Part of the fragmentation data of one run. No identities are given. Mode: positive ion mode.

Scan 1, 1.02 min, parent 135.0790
Major (> 20 %): 93.0447	94.0525	135.0791
Minor (≤ 20 %): 68.0369	83.0239	84.0317	95.0602	108.0684

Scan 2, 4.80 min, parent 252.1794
Major (> 20 %): 101.0596
Minor (≤ 20 %): 59.0493	148.9767	193.0852

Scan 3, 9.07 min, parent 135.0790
Major (> 20 %): 93.0447	94.0525	135.0789
Minor (≤ 20 %): 84.0318

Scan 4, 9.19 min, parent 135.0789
Major (> 20 %): 93.0448	94.0525	135.0789
Minor (≤ 20 %): 84.0317

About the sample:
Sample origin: Mus musculus
Acquired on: Q Exactive
Preparation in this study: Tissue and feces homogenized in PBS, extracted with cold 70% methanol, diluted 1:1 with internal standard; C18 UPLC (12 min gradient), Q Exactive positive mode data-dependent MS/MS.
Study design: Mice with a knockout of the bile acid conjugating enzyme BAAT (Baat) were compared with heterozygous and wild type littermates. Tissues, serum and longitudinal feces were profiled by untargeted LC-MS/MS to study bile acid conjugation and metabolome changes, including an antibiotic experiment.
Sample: genotype: Baat knockout; material: jejunum; extract: 70% methanol
Title: BAAT knockout mouse metabolome
Keywords: Mouse, bile acid, BAAT
